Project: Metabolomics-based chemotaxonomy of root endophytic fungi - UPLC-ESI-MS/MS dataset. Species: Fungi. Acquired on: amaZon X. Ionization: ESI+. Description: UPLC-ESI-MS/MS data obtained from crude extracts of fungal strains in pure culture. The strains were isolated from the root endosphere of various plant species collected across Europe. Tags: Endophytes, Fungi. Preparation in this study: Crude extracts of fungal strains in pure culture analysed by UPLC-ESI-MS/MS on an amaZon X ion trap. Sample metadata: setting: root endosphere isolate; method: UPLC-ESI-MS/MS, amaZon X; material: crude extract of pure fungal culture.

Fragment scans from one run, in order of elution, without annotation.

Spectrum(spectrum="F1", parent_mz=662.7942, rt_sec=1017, peak_mz=[549.260, 336.150, 449.238, 550.231, 337.146, 354.135, 218.070, 450.234, 551.246, 491.293, 543.321, 236.020, 405.217, 338.085, 451.226, 468.161, 495.230, 355.101, 237.018, 219.052], I=[100.0, 91.3, 36.7, 27.1, 21.1, 14.1, 11.7, 8.1, 7.1, 6.7, 3.1, 3.1, 3.0, 3.0, 2.8, 2.6, 2.4, 2.4, 2.3, 2.2])

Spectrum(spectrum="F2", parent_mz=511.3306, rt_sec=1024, peak_mz=[492.465, 438.457, 493.448, 283.153, 467.184, 494.366, 368.349, 327.165, 296.270, 495.338, 465.286, 423.205, 439.394, 437.303, 440.373, 452.367, 383.177, 466.312, 379.363, 197.068, 362.085, 361.139], I=[100.0, 68.1, 38.5, 35.7, 35.6, 34.6, 32.4, 24.7, 22.5, 22.1, 19.8, 16.6, 14.3, 13.9, 13.6, 13.4, 12.9, 11.3, 10.9, 10.4, 10.3, 9.8])

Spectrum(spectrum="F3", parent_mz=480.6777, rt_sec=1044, peak_mz=[408.384, 409.345, 420.358, 407.420, 462.504, 324.366, 410.376, 422.400, 297.328, 351.125, 421.418, 283.112, 464.423, 352.202, 406.496, 338.350, 463.308, 435.032, 184.078, 461.358, 325.284, 310.371], I=[100.0, 38.7, 16.6, 15.8, 9.9, 9.8, 8.6, 7.6, 6.5, 5.9, 5.2, 5.1, 3.9, 3.8, 3.7, 2.7, 2.7, 2.6, 2.5, 2.4, 2.1, 2.1])

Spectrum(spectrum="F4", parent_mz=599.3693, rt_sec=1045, peak_mz=[555.204, 296.204, 582.463, 511.185, 324.293, 563.116, 285.000, 591.366, 463.116, 564.647, 450.184, 325.295, 493.329, 322.366, 517.334, 553.198, 554.473, 380.285, 267.240, 449.212, 451.053, 278.085], I=[100.0, 64.3, 56.3, 52.0, 46.2, 39.4, 37.0, 34.4, 32.1, 29.3, 28.6, 26.3, 24.2, 24.0, 24.0, 23.9, 23.2, 22.5, 21.9, 21.9, 21.4, 20.9])

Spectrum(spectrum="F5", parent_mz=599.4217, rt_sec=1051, peak_mz=[555.206, 511.304, 581.279, 531.373, 287.172, 556.249, 430.352, 582.497, 493.231, 405.160, 467.182, 285.076, 525.334, 433.129, 582.289, 597.275, 363.403, 324.259, 537.232, 380.311, 527.351, 449.218], I=[100.0, 36.2, 29.5, 28.4, 22.5, 22.2, 19.6, 17.7, 15.9, 15.6, 15.2, 14.9, 14.1, 12.9, 12.8, 11.7, 11.3, 10.9, 10.7, 10.7, 9.6, 9.5])

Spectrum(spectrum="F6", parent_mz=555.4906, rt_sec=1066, peak_mz=[511.199, 454.380, 482.353, 537.470, 525.069, 536.283, 367.162, 496.217, 494.299, 509.400, 546.419, 538.464, 327.156, 539.454, 539.076, 485.585, 298.245, 429.335, 535.388, 441.334, 372.082, 483.532], I=[100.0, 51.0, 50.9, 47.7, 36.6, 26.0, 24.8, 23.4, 21.8, 20.4, 19.7, 19.3, 18.4, 16.8, 16.1, 16.0, 14.4, 13.8, 13.5, 13.2, 13.2, 12.3])

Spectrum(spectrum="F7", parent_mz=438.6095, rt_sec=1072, peak_mz=[296.299, 366.399, 297.298, 367.379, 435.994], I=[100.0, 29.0, 22.5, 5.4, 2.3])

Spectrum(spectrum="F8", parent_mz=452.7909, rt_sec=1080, peak_mz=[296.300, 297.301, 380.287, 449.069, 447.846, 449.760, 451.079, 368.397, 450.229, 312.299, 448.314, 447.245, 434.465, 446.377, 381.324, 450.517], I=[100.0, 23.9, 7.5, 6.5, 5.4, 4.9, 3.6, 3.5, 3.5, 3.5, 2.9, 2.8, 2.8, 2.5, 2.2, 2.2])

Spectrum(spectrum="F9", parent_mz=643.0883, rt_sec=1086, peak_mz=[623.608, 624.501, 622.626, 625.511, 599.243, 196.044, 637.899, 555.292, 631.523, 528.199, 493.152, 449.118, 428.223, 626.420, 641.190, 556.181, 537.241, 633.563, 598.542, 282.276, 602.626, 520.949], I=[100.0, 56.2, 42.8, 34.6, 34.6, 29.2, 16.3, 16.1, 13.7, 13.4, 12.2, 11.5, 11.3, 11.3, 10.7, 10.2, 10.0, 9.6, 9.3, 9.0, 9.0, 7.5])

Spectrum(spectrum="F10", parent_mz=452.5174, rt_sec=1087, peak_mz=[296.328, 297.310, 447.000, 449.461, 449.813, 380.246, 368.367, 447.855, 447.546, 449.141, 450.372, 448.092, 432.932, 446.348, 448.300, 448.859, 324.347, 450.803, 436.213, 445.903, 428.395], I=[100.0, 25.3, 7.5, 7.4, 6.3, 6.2, 5.9, 5.7, 4.6, 4.6, 4.6, 3.9, 3.8, 3.4, 2.9, 2.8, 2.7, 2.6, 2.3, 2.1, 2.0])

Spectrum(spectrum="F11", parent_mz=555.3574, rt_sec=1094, peak_mz=[539.021, 524.982, 525.976, 511.221, 537.306, 513.083, 523.969, 544.347, 305.081, 545.086, 535.645, 364.209, 506.273, 444.287, 259.022, 419.210, 530.527, 470.804, 553.525, 536.518, 514.785, 371.175], I=[100.0, 48.8, 38.0, 29.8, 12.4, 11.9, 10.4, 9.3, 8.7, 8.7, 7.6, 6.8, 6.2, 6.0, 5.6, 5.6, 5.4, 5.3, 5.0, 5.0, 4.8, 4.7])

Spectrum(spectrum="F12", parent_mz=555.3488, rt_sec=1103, peak_mz=[539.023, 525.007, 511.190, 525.968, 455.253, 545.677, 493.155, 548.994, 235.047, 513.044, 544.429, 529.095, 510.044, 449.269, 531.176, 467.255, 537.248, 542.460, 541.874, 503.955, 512.179, 547.086], I=[100.0, 43.6, 25.2, 24.3, 21.7, 11.6, 11.1, 10.8, 10.6, 10.2, 9.9, 9.8, 9.1, 9.1, 9.0, 8.8, 8.7, 8.5, 8.3, 8.0, 7.9, 7.5])

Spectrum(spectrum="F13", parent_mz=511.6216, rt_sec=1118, peak_mz=[467.226, 492.026, 498.276, 493.252, 503.091, 488.458, 494.091, 457.711, 476.697, 496.264, 506.193, 500.747, 493.566, 490.931, 469.989, 505.532, 494.714, 491.556, 502.870, 510.046, 507.462, 482.405], I=[100.0, 85.7, 84.8, 80.0, 67.8, 57.5, 55.2, 52.4, 51.6, 50.5, 49.7, 48.5, 48.3, 48.0, 43.9, 43.7, 42.2, 41.3, 38.1, 37.6, 37.4, 36.9])

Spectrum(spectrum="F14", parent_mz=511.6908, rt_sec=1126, peak_mz=[482.653, 495.490, 483.392, 485.166, 493.835, 492.133, 505.583, 493.333, 501.991, 492.440, 475.148, 492.965, 466.967, 487.071, 484.735, 469.668, 476.578, 449.060, 467.124, 506.190, 508.919, 487.594], I=[100.0, 74.5, 74.2, 58.5, 54.6, 52.5, 51.1, 48.5, 45.7, 43.8, 40.8, 40.1, 38.9, 37.5, 35.0, 33.8, 31.9, 31.4, 30.1, 29.0, 27.7, 27.4])

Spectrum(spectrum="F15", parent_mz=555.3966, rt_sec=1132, peak_mz=[511.212, 536.014, 539.071, 362.882, 546.117, 512.078, 514.953, 553.697, 492.131, 538.673, 526.433, 513.141, 361.820, 486.588, 428.867, 506.682, 490.904, 510.563, 536.239, 525.080, 508.830, 418.241], I=[100.0, 84.4, 62.4, 47.2, 46.2, 42.4, 40.9, 40.4, 40.2, 38.4, 38.3, 35.6, 33.6, 32.1, 31.3, 30.7, 27.3, 27.3, 27.2, 26.7, 26.0, 25.8])

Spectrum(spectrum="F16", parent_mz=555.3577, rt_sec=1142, peak_mz=[511.216, 536.269, 495.177, 544.647, 536.905, 529.116, 491.236, 503.347, 507.706, 539.117, 362.937, 506.009, 552.721, 445.837, 486.059, 509.801, 512.511, 550.366, 423.160, 390.932, 513.823, 361.229], I=[100.0, 43.4, 42.7, 42.4, 41.4, 38.3, 38.2, 38.1, 33.4, 31.9, 31.1, 26.3, 23.2, 22.8, 21.7, 21.3, 20.9, 20.9, 19.8, 19.6, 19.6, 18.6])

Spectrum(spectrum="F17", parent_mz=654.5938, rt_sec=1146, peak_mz=[210.095, 196.090, 214.100, 541.303, 527.202, 441.225, 626.263, 228.051, 528.326, 197.124, 535.741, 427.130, 542.247, 211.155, 215.098, 543.210, 445.067, 427.391, 635.702, 459.179, 641.358, 640.349], I=[100.0, 88.6, 47.8, 46.7, 32.7, 21.0, 12.7, 12.0, 10.9, 10.2, 10.2, 9.4, 8.1, 7.0, 5.7, 5.7, 5.2, 4.9, 4.8, 4.7, 4.7, 4.7])

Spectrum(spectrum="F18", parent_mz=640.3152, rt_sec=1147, peak_mz=[196.094, 527.257, 214.096, 427.227, 528.247, 612.258, 622.303, 197.037, 186.092, 621.206, 426.948, 611.993, 613.333, 583.959, 215.030, 187.108, 428.188, 325.996, 522.960, 526.461, 314.077, 621.460], I=[100.0, 50.9, 24.5, 20.7, 17.6, 10.9, 10.5, 8.9, 7.7, 6.7, 5.7, 4.8, 4.7, 4.7, 4.2, 4.2, 3.7, 3.2, 3.2, 3.2, 3.1, 2.9])

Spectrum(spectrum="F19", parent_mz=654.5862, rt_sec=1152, peak_mz=[210.108, 196.078, 214.040, 541.318, 626.279, 527.296, 228.164, 427.297, 441.035, 186.081, 627.064, 211.158, 229.154, 554.897, 500.366, 641.773, 591.042, 628.335, 200.158, 414.275, 197.110, 441.319], I=[100.0, 93.7, 52.4, 38.6, 25.2, 22.7, 22.1, 17.1, 14.6, 10.9, 6.5, 6.4, 6.3, 6.3, 6.0, 5.5, 5.0, 4.7, 4.3, 4.3, 3.9, 3.8])

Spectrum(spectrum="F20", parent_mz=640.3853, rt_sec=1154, peak_mz=[196.108, 427.240, 214.090, 612.271, 527.232, 622.206, 197.061, 186.044, 445.055, 623.124, 215.103, 428.240, 635.721, 528.235, 598.990, 575.540, 339.334, 426.805, 512.179, 627.115, 576.804, 638.022], I=[100.0, 35.0, 26.7, 24.7, 20.5, 16.5, 14.6, 9.4, 8.8, 7.3, 7.3, 7.0, 6.3, 6.3, 5.6, 5.6, 4.9, 4.7, 4.7, 4.5, 4.4, 4.3])

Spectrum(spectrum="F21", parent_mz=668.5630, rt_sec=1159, peak_mz=[210.093, 228.137, 196.136, 541.252, 455.201, 542.271, 441.238, 214.067, 623.645, 555.254, 569.519, 556.241, 211.079, 442.167, 640.441, 641.303, 640.217, 282.116, 314.171, 666.076, 443.432, 328.196], I=[100.0, 32.5, 22.4, 18.0, 15.3, 13.7, 8.4, 8.2, 8.0, 8.0, 7.6, 7.1, 7.0, 6.8, 5.9, 5.6, 5.6, 5.6, 5.4, 4.9, 4.7, 4.6])

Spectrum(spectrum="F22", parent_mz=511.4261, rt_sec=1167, peak_mz=[421.209, 464.241, 346.276, 324.209, 457.396, 437.521, 385.115, 292.145, 387.395], I=[100.0, 51.0, 31.6, 24.1, 17.6, 13.4, 11.8, 8.5, 3.4])
